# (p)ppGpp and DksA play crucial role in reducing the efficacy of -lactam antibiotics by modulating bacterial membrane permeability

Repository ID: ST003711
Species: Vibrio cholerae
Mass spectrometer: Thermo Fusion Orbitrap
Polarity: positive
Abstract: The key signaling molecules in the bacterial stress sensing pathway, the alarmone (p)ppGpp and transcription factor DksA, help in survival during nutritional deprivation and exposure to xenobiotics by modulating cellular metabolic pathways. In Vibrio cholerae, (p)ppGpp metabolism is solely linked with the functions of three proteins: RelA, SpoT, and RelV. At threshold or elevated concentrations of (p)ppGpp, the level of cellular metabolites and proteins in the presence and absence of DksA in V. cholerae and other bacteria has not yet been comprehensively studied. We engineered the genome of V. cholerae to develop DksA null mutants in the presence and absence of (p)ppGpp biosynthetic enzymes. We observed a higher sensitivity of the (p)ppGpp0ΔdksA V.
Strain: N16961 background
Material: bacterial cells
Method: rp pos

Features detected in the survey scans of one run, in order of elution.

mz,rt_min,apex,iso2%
342.2388,7.61,3.5e4,-
425.2760,7.61,2.4e4,-
444.2456,7.61,1.2e4,-
205.0119,7.61,1.2e4,-
455.4072,7.61,6.3e3,-
136.1050,7.61,5.3e3,-
153.0522,7.61,4.5e3,-
520.3329,7.64,4.3e4,-
525.2881,7.64,4.2e4,-
503.3063,7.64,2.9e4,-
153.0911,7.64,2.5e4,-
257.1385,7.64,7.1e3,-
137.0296,7.64,6.6e3,-
307.1125,7.64,5.8e3,-
79.0544,7.64,5.6e3,-
235.1905,7.64,5.3e3,-
225.1477,7.64,4.5e3,-
231.1703,7.67,1.8e4,-
112.1203,7.67,1.1e4,-
151.0751,7.67,6.2e3,-
163.1118,7.67,4.9e3,-
91.0391,7.70,1.1e4,-
262.0744,7.70,9.1e3,-
250.1034,7.70,6.1e3,-
209.0785,7.70,5.0e3,-
344.2545,7.73,4.0e4,-
129.0545,7.73,5.7e3,-
175.9852,7.73,5.7e3,-
115.0867,7.73,5.3e3,-
306.2429,7.73,5.2e3,-
189.1122,7.73,5.2e3,-
179.1044,7.73,4.5e3,-
183.0628,7.76,4.6e4,-
360.2130,7.76,4.2e4,-
197.0785,7.76,3.0e4,-
662.9137,7.76,2.9e4,-
442.6128,7.76,2.6e4,-
205.0853,7.76,1.6e4,-
374.2288,7.76,1.5e4,-
203.1278,7.76,1.0e4,-
113.0190,7.76,8.4e3,-
175.0965,7.76,5.6e3,-
172.9785,7.76,5.5e3,-
107.9669,7.79,2.0e4,-
394.1974,7.79,1.8e4,-
427.2916,7.79,1.4e4,-
185.0808,7.79,1.2e4,-
221.0784,7.79,6.8e3,-
206.0668,7.79,6.1e3,-
173.0809,7.79,5.6e3,-
203.0591,7.79,5.3e3,-
148.9758,7.82,2.3e4,-
121.0165,7.82,1.1e4,-
177.1122,7.85,3.5e4,-
218.0280,7.85,1.3e4,-
194.1387,7.85,8.6e3,-
82.9450,7.85,5.4e3,-
393.2977,7.85,5.0e3,-
279.2725,7.85,5.0e3,-
344.2545,7.88,4.4e4,-
131.1067,7.88,1.7e4,-
140.0319,7.88,1.5e4,-
674.8592,7.88,1.2e4,-
243.1955,7.88,6.2e3,-
193.0835,7.91,2.4e4,-
205.0471,7.91,2.0e4,-
376.2232,7.91,1.1e4,-
183.0992,7.91,1.0e4,-
137.0595,7.91,9.2e3,-
122.0093,7.91,8.7e3,-
105.0731,7.91,5.7e3,-
378.2388,7.94,4.0e4,-
207.0992,7.94,3.0e4,-
611.1972,7.94,1.7e4,-
185.1172,7.94,1.3e4,-
195.0628,7.94,1.2e4,-
144.1020,7.94,5.6e3,-
168.0080,7.94,5.4e3,-
195.1228,7.94,5.1e3,-
229.1428,7.94,5.0e3,-
247.0941,7.96,2.5e4,-
225.1123,7.96,2.1e4,-
694.3753,7.96,1.8e4,-
471.2816,7.96,1.4e4,-
179.1067,7.96,1.3e4,-
143.9969,7.96,8.5e3,-
167.0696,7.96,6.8e3,-
198.0373,7.96,6.5e3,-
223.0966,7.96,6.3e3,-
242.2195,7.96,5.5e3,-
144.9482,7.96,4.7e3,-
203.1067,7.96,4.6e3,-
293.0996,7.99,1.5e4,-
387.0898,7.99,6.3e3,-
129.0547,7.99,6.0e3,-
151.1482,7.99,5.6e3,-
142.0350,7.99,5.4e3,-
237.1110,7.99,4.8e3,-
317.2437,8.02,8.6e3,-
253.1073,8.02,8.6e3,-
237.1853,8.02,6.6e3,-
348.1594,8.02,5.6e3,-
160.0968,8.02,5.5e3,-
141.0911,8.05,3.4e4,-
325.2222,8.05,3.0e4,-
421.3223,8.05,8.4e3,-
163.1482,8.05,6.8e3,-
81.0530,8.05,6.7e3,-
153.0540,8.08,1.4e4,-
358.2701,8.08,1.0e4,-
134.0380,8.08,5.4e3,-
165.0758,8.11,2.8e4,-
149.0962,8.11,2.8e4,-
135.0805,8.11,1.8e4,-
383.1014,8.11,1.5e4,-
181.0859,8.11,6.6e3,-
167.1043,8.14,4.0e4,-
181.0835,8.14,1.0e4,-
441.3074,8.17,2.4e4,-
241.2042,8.17,2.0e4,-
244.2271,8.17,1.4e4,-
199.1327,8.17,9.2e3,-
181.0496,8.17,6.0e3,-
253.2526,8.17,5.2e3,-
164.1046,8.20,1.9e4,-
203.1794,8.20,7.7e3,-
117.1023,8.20,6.6e3,-
150.0155,8.20,6.4e3,-
273.1672,8.23,2.3e4,-
273.0733,8.23,1.7e4,-
120.9809,8.23,1.7e4,-
207.0686,8.23,9.6e3,-
538.3601,8.23,7.8e3,-
225.1117,8.23,6.2e3,-
167.0227,8.23,5.7e3,-
304.2483,8.26,4.4e4,-
247.0853,8.26,3.5e4,-
459.2812,8.26,3.0e4,-
180.1594,8.26,2.9e4,-
229.0505,8.26,2.4e4,-
205.0471,8.26,1.9e4,-
226.1591,8.26,6.6e3,-
139.0503,8.26,6.5e3,-
191.1043,8.29,2.7e4,-
167.1066,8.29,2.6e4,-
250.2013,8.29,6.8e3,-
189.0887,8.32,1.1e4,-
201.1121,8.32,8.7e3,-
277.0960,8.32,6.4e3,-
144.9482,8.32,5.1e3,-
217.1435,8.35,2.8e4,-
189.1122,8.35,1.7e4,-
203.1278,8.35,1.5e4,-
171.1016,8.35,1.4e4,-
711.7147,8.35,1.3e4,-
181.0711,8.35,1.0e4,-
158.9630,8.35,6.3e3,-
103.0064,8.35,5.0e3,-
313.2141,8.35,4.2e3,-
211.1328,8.38,3.4e4,-
136.0216,8.38,2.2e4,-
205.0859,8.38,1.9e4,-
209.1173,8.38,1.7e4,-
629.3868,8.38,1.4e4,-
221.0784,8.38,1.3e4,-
175.1329,8.38,1.0e4,-
216.1288,8.38,7.2e3,-
172.1332,8.38,6.6e3,-
306.2428,8.38,5.3e3,-
227.1253,8.41,3.2e4,-
163.0605,8.41,1.1e4,-
159.9822,8.41,1.0e4,-
271.1150,8.41,8.1e3,-
267.1226,8.41,7.1e3,-
195.0652,8.44,2.3e4,-
166.0355,8.44,1.2e4,-
117.9894,8.44,1.1e4,-
221.1167,8.44,7.9e3,-
225.1478,8.44,6.4e3,-
365.1057,8.44,4.9e3,-
160.0969,8.44,4.7e3,-
306.2639,8.47,2.1e4,-
141.0909,8.47,1.7e4,-
229.1414,8.47,1.4e4,-
177.0071,8.47,8.5e3,-
203.1058,8.47,5.0e3,-
133.9617,8.50,8.6e3,-
256.0792,8.50,8.4e3,-
249.1096,8.50,8.0e3,-
265.1045,8.50,7.2e3,-
131.1180,8.50,7.2e3,-
189.0910,8.50,6.4e3,-
176.9845,8.50,5.6e3,-
293.0996,8.50,5.5e3,-
169.0472,8.50,4.4e3,-
141.0139,8.53,2.5e4,-
249.1487,8.53,1.2e4,-
455.1313,8.53,7.7e3,-
137.0295,8.53,6.8e3,-
180.0512,8.56,3.3e4,-
405.2460,8.56,2.8e4,-
202.0331,8.56,1.9e4,-
383.2640,8.56,1.3e4,-
317.1360,8.56,1.2e4,-
289.1047,8.56,9.7e3,-
177.0890,8.56,7.1e3,-
88.9685,8.56,6.9e3,-
212.0529,8.56,6.3e3,-
196.0029,8.56,4.3e3,-
279.1202,8.59,2.4e4,-
471.1262,8.59,2.1e4,-
251.1252,8.59,2.1e4,-
235.0967,8.59,1.6e4,-
141.0909,8.59,1.5e4,-
123.0034,8.59,1.5e4,-
237.1823,8.59,9.4e3,-
241.1435,8.59,5.8e3,-
303.1203,8.62,3.2e4,-
104.9635,8.62,2.5e4,-
175.0753,8.62,2.1e4,-
259.0941,8.62,8.5e3,-
207.1374,8.62,8.3e3,-
117.1023,8.62,5.9e3,-
273.2062,8.62,5.5e3,-
144.1384,8.65,1.8e4,-
275.0890,8.65,1.2e4,-
221.1163,8.65,9.5e3,-
235.1308,8.65,7.6e3,-
195.1016,8.65,7.1e3,-
217.1198,8.67,2.8e4,-
282.2217,8.67,1.5e4,-
109.0761,8.67,1.1e4,-
105.0398,8.67,9.2e3,-
247.0941,8.67,8.0e3,-
593.1578,8.67,7.9e3,-
225.1851,8.67,6.6e3,-
151.0052,8.67,5.8e3,-
156.1464,8.67,5.7e3,-
236.1857,8.70,3.9e4,-
130.9630,8.70,2.4e4,-
923.7118,8.70,1.8e4,-
241.0294,8.70,1.7e4,-
141.0910,8.70,1.5e4,-
273.2425,8.70,1.4e4,-
289.2738,8.70,1.4e4,-
207.1377,8.70,1.2e4,-
150.0155,8.70,8.5e3,-
138.0550,8.70,8.1e3,-
219.0276,8.70,7.6e3,-
195.0992,8.73,2.8e4,-
331.2093,8.73,1.7e4,-
251.1643,8.73,1.6e4,-
309.2273,8.73,1.4e4,-
123.0805,8.73,1.4e4,-
225.1484,8.73,1.1e4,-
88.9911,8.73,1.1e4,-
144.9809,8.73,6.9e3,-
203.1067,8.76,4.7e4,-
225.1098,8.76,3.6e4,-
103.9782,8.76,1.2e4,-
109.0649,8.76,1.1e4,-
231.1592,8.76,1.1e4,-
203.1278,8.76,8.4e3,-
178.9460,8.76,6.5e3,-
146.0812,8.76,5.9e3,-
93.0700,8.76,5.9e3,-
151.0754,8.79,3.0e4,-
207.1591,8.79,2.2e4,-
335.1102,8.79,1.4e4,-
221.1173,8.79,1.3e4,-
318.1444,8.79,8.9e3,-
70.9806,8.79,8.3e3,-
175.1118,8.79,6.6e3,-
141.9587,8.82,3.8e4,-
239.1279,8.82,3.2e4,-
183.1373,8.82,2.6e4,-
205.1201,8.82,2.3e4,-
161.0961,8.82,6.2e3,-
241.1799,8.82,5.6e3,-
177.0910,8.85,3.1e4,-
291.1202,8.85,2.3e4,-
263.0890,8.85,9.1e3,-
183.0992,8.88,4.7e4,-
197.1173,8.88,4.2e4,-
294.1701,8.88,3.9e4,-
155.1067,8.88,3.8e4,-
214.0897,8.88,2.9e4,-
181.1223,8.88,1.9e4,-
199.0730,8.88,1.8e4,-
442.3010,8.88,1.3e4,-
173.9848,8.88,1.2e4,-
218.0280,8.88,6.7e3,-
293.1358,8.91,3.3e4,-
125.9863,8.91,1.8e4,-
177.0886,8.91,1.8e4,-
263.1252,8.91,1.1e4,-
285.2425,8.91,1.1e4,-
265.1421,8.91,9.1e3,-
133.9588,8.91,9.1e3,-
207.1016,8.91,6.9e3,-
181.0835,8.91,6.3e3,-
305.2517,8.91,6.1e3,-
244.2271,8.94,4.2e4,-
87.0442,8.94,3.6e4,-
214.1802,8.94,3.2e4,-
401.1597,8.94,3.1e4,-
251.1251,8.94,2.4e4,-
155.0679,8.94,2.1e4,-
165.0910,8.94,1.5e4,-
225.1484,8.94,1.4e4,-
197.1148,8.94,1.2e4,-
162.9737,8.94,1.2e4,-
199.1329,8.94,1.1e4,-
171.1016,8.94,1.0e4,-
172.9787,8.94,9.7e3,-
88.9685,8.94,6.9e3,-
479.1434,8.94,6.8e3,-
149.1325,8.94,6.6e3,-
163.9876,8.94,6.5e3,-
148.0791,8.94,5.9e3,-
265.2527,8.94,5.7e3,-
185.1172,8.97,3.8e4,-
441.1522,8.97,3.3e4,-
277.1046,8.97,2.3e4,-
253.1437,8.97,1.7e4,-
306.2639,8.97,1.6e4,-
225.1823,8.97,1.3e4,-
241.0836,8.97,1.3e4,-
131.9614,8.97,1.1e4,-
185.0809,8.97,9.8e3,-
81.0171,8.97,9.2e3,-
287.1254,8.97,8.1e3,-
359.2106,8.97,7.6e3,-
161.0121,8.97,7.4e3,-
441.2977,9.00,4.0e4,-
275.1253,9.00,1.9e4,-
419.1700,9.00,1.9e4,-
283.1179,9.00,1.4e4,-
183.1014,9.00,1.0e4,-
186.2217,9.00,8.5e3,-
82.9450,9.00,6.7e3,-
299.2469,9.00,6.1e3,-
137.0296,9.00,6.0e3,-
203.1067,9.03,4.7e4,-
317.1411,9.03,4.0e4,-
307.1156,9.03,2.1e4,-
189.0887,9.03,2.1e4,-
243.0992,9.03,1.5e4,-
302.1444,9.03,1.0e4,-
394.3470,9.03,8.5e3,-
315.1205,9.03,8.1e3,-
256.0792,9.03,7.2e3,-
158.9631,9.03,6.6e3,-
311.2560,9.03,6.3e3,-
184.0581,9.06,3.1e4,-
285.1912,9.06,1.8e4,-
223.0960,9.06,1.7e4,-
205.1221,9.06,1.0e4,-
203.0855,9.06,1.0e4,-
163.0754,9.06,8.9e3,-
100.1122,9.06,8.5e3,-
225.0886,9.06,8.3e3,-
127.9794,9.06,8.1e3,-
229.1199,9.09,3.3e4,-
169.1223,9.09,3.2e4,-
136.9896,9.09,3.0e4,-
113.1074,9.09,1.9e4,-
94.0653,9.09,1.5e4,-
235.1302,9.09,1.2e4,-
142.0350,9.09,7.9e3,-
179.1043,9.12,2.2e4,-
80.9480,9.12,2.1e4,-
163.1118,9.12,1.4e4,-
173.0785,9.12,9.3e3,-
257.0785,9.15,1.7e4,-
175.9852,9.15,1.2e4,-
341.2665,9.15,7.5e3,-
178.9460,9.15,7.5e3,-
212.0530,9.15,7.4e3,-
175.1108,9.15,7.2e3,-
191.1642,9.18,4.5e4,-
157.0836,9.18,4.0e4,-
279.1202,9.18,3.7e4,-
284.2277,9.18,3.6e4,-
251.1283,9.18,2.7e4,-
313.1991,9.18,8.6e3,-
195.1007,9.21,4.6e4,-
193.1224,9.21,4.2e4,-
189.1275,9.21,1.1e4,-
149.9974,9.21,7.3e3,-
296.1493,9.24,4.4e4,-
209.1149,9.24,4.2e4,-
243.1955,9.24,3.5e4,-
305.1359,9.24,2.7e4,-
187.1329,9.24,2.3e4,-
187.1118,9.24,2.2e4,-
215.1043,9.24,1.7e4,-
455.2254,9.24,1.4e4,-
452.2774,9.24,1.2e4,-
150.1125,9.26,3.9e4,-
